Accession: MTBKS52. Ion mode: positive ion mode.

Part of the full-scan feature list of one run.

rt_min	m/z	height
13.67	312.272	7.6e1
13.72	417.249	6.6e1
13.80	417.245	6.8e1
13.83	184.992	6.5e1
13.91	139.993	7.3e1
13.94	143.967	6.2e1
14.11	279.239	3.1e2
14.11	311.265	1.3e2
14.12	465.270	4.4e2
14.12	352.329	7.3e1
14.13	447.259	3.9e2
14.13	335.161	1.4e2
14.13	270.104	9.0e1
14.13	505.264	8.4e1
14.19	539.202	1.2e2
14.20	311.269	1.2e2
14.35	541.208	9.5e1
14.35	466.271	8.3e1
14.38	467.286	9.3e1
14.38	485.298	6.5e1
14.40	313.282	3.3e2
14.40	139.994	7.0e1
14.40	449.276	6.4e1
14.41	311.270	9.2e1
14.42	302.987	6.7e1
14.43	466.280	7.7e1
14.43	314.288	8.6e1
14.51	466.274	8.8e1
14.56	485.298	7.4e1
14.58	467.282	8.6e1
14.58	507.280	8.2e1
14.60	256.270	2.2e2
14.63	311.265	8.1e1
14.65	659.292	6.5e1
14.65	637.314	5.1e2
14.65	505.263	8.0e1
14.65	467.287	7.9e1
14.65	737.386	6.7e1
14.66	654.346	1.0e2
14.73	507.286	7.2e1
14.77	143.966	6.3e1
14.85	282.285	3.8e2
14.89	541.217	8.0e1
14.94	507.280	8.6e1
14.97	143.967	8.1e1
14.98	337.179	1.6e2
14.99	337.175	1.2e2
15.01	243.893	9.2e1
15.07	308.307	1.1e2
15.07	541.215	7.5e1
15.10	507.278	1.2e2
15.11	112.019	4.0e2
15.15	184.992	1.1e2
15.16	112.522	7.9e1
15.17	143.966	1.1e2
15.18	111.019	7.9e2
15.19	141.987	8.9e1
15.20	113.020	7.8e1
15.20	100.512	2.0e2
15.20	139.993	1.6e2
15.21	313.280	1.2e2
15.21	140.999	7.2e1
15.22	100.015	6.3e1
15.25	111.525	1.3e2
15.25	243.892	1.0e2
15.29	243.893	8.8e1
15.30	223.993	6.3e1
15.31	593.286	4.2e2
15.32	184.994	9.3e1
15.33	143.967	9.4e1
15.41	334.319	1.1e2
15.46	140.998	6.3e1
15.49	184.992	8.6e1
15.65	184.990	7.8e1
15.67	338.350	2.0e2
15.67	406.339	9.2e1
15.68	552.558	6.2e1
15.73	143.967	6.2e1
15.75	566.575	6.4e1
15.77	395.230	2.3e2
15.79	397.225	1.0e2
15.80	578.572	6.6e1
15.94	564.567	6.5e1
15.95	285.308	2.1e2
15.95	606.606	6.6e1
15.96	284.299	8.3e2
15.97	338.347	6.2e1
15.98	594.608	6.5e1
15.98	592.590	6.2e1
15.99	250.186	8.0e1
16.01	619.622	1.5e2
16.01	620.625	1.1e2
16.01	228.203	7.3e1
16.02	310.295	2.1e3
16.02	311.318	1.1e3
16.02	293.291	2.2e2
16.02	310.743	1.2e2
16.02	310.821	7.5e1
16.02	367.292	7.6e1
16.02	222.158	6.2e1
16.03	312.327	1.7e2
16.10	566.573	7.0e1
16.11	578.571	6.5e1
16.13	606.610	7.0e1
16.14	608.621	6.2e1
16.17	336.327	1.4e3
16.17	319.307	3.6e2
16.17	290.219	7.9e1
16.17	268.237	7.1e1
16.18	337.337	4.4e2
16.19	580.588	6.9e1
16.24	578.566	6.6e1
16.28	592.586	6.2e1
16.29	338.353	7.2e1
16.41	594.600	6.4e1
16.46	144.989	8.2e1
16.52	324.334	2.4e2
16.57	101.075	1.6e2
16.65	803.559	1.7e2
16.66	413.274	7.9e2
16.66	391.292	7.0e2
16.66	149.029	1.8e2
16.66	167.041	7.0e1
16.68	371.326	7.5e1
16.68	393.309	2.5e2
16.79	536.177	8.5e1
16.98	340.370	2.9e2
16.98	266.182	2.3e2
16.98	339.518	1.0e2
16.99	675.685	4.8e3
16.99	338.886	1.8e3
16.99	338.782	1.8e3
16.99	321.322	7.0e2
16.99	406.336	5.4e2
16.99	322.330	1.9e2
16.99	339.881	1.1e2
16.99	284.192	9.3e1
17.00	266.179	2.2e2
17.00	697.672	8.1e1
17.00	360.337	7.3e1
17.00	392.323	7.0e1
17.01	228.202	2.7e2
17.01	649.664	8.9e1
17.01	303.313	7.8e1
17.01	312.335	3.8e2
17.01	250.185	3.2e2
17.06	636.633	6.2e1
17.11	708.525	2.1e2
17.11	663.467	1.6e2
17.12	750.536	4.3e2
17.12	764.548	2.5e2
17.12	685.449	2.0e2
17.12	763.533	1.5e2
17.12	694.513	8.1e1
17.12	742.508	1.5e2
17.14	594.607	7.1e1
17.14	622.621	6.6e1
17.16	592.586	6.8e1
17.17	608.620	6.3e1
17.18	604.588	6.4e1
17.19	580.589	6.8e1
17.20	648.649	6.4e1
17.21	632.616	6.1e1
17.23	606.600	8.5e1
17.23	634.632	7.1e1
17.24	594.603	7.6e1
17.25	618.597	6.3e1
17.26	566.573	6.5e1
17.27	620.619	7.8e1
17.27	636.647	6.7e1
17.28	604.582	6.7e1
17.30	608.614	8.0e1
17.31	580.581	6.2e1
17.31	552.552	6.1e1
17.34	662.662	6.9e1
17.38	622.639	7.6e1
17.39	566.575	6.2e1
17.40	620.618	6.5e1
17.40	634.626	6.4e1
17.41	338.352	1.1e2
17.41	580.594	6.3e1
17.44	144.989	8.2e1
17.45	594.594	6.8e1
17.48	650.653	6.3e1
17.50	606.598	7.6e1
17.50	622.627	6.4e1
17.50	636.636	7.7e1
17.50	618.608	7.0e1
17.51	632.618	7.0e1
17.52	592.587	7.0e1
17.53	564.565	6.8e1
17.54	594.611	6.4e1
17.59	171.192	1.9e2
17.59	102.132	9.1e1
17.60	100.117	1.0e2
17.61	604.582	6.4e1
17.64	622.629	6.7e1
17.65	158.972	1.0e2
17.66	226.961	1.9e2
17.66	430.923	1.1e2
17.67	606.604	6.8e1
17.67	430.929	1.0e2
17.67	620.601	6.7e1
17.72	265.971	7.6e1
17.72	594.604	7.2e1
17.72	590.571	6.4e1
17.73	608.614	7.3e1
17.73	620.619	6.9e1
17.73	550.539	6.5e1
17.75	101.075	8.6e1
17.76	648.642	7.5e1
17.78	634.630	7.2e1
17.80	144.987	3.4e2
17.80	146.986	1.9e2
17.80	103.961	1.1e2
17.81	490.827	9.1e2
17.81	486.835	1.8e2
17.82	149.959	3.7e2
17.82	151.958	2.2e2
17.82	303.892	1.9e2
17.82	467.807	1.0e2
17.82	190.987	8.8e1
17.82	102.513	8.2e1
17.83	243.895	1.8e2
17.84	242.897	1.1e2
17.85	111.987	7.4e1
17.85	165.994	7.1e1
17.87	154.997	1.7e2
17.87	282.919	9.7e1
17.87	213.899	8.4e1
17.87	254.923	7.8e1
17.88	241.891	4.7e2
17.88	239.895	6.2e1
17.89	131.937	1.2e2
17.89	172.963	1.0e2
17.92	128.957	1.5e2
17.93	182.989	2.3e2
17.94	158.967	2.9e2
17.94	201.017	1.1e2
17.95	154.999	2.2e2
17.95	147.974	6.9e1
17.96	110.022	2.2e2
17.97	159.974	6.6e1
17.99	182.991	2.2e2
18.01	113.965	5.8e2
18.01	142.968	8.4e1
18.01	114.972	6.8e1
18.02	141.960	7.4e2
18.02	408.798	7.8e1
18.03	130.972	2.0e2
18.03	139.971	9.5e1
18.06	258.894	1.7e2
18.08	287.899	1.3e2
18.10	408.805	6.4e1
18.10	363.803	8.0e1
18.16	246.872	1.9e2
18.28	155.005	7.1e1
18.66	158.968	8.0e1
18.98	118.949	6.2e1
19.02	113.969	7.2e1
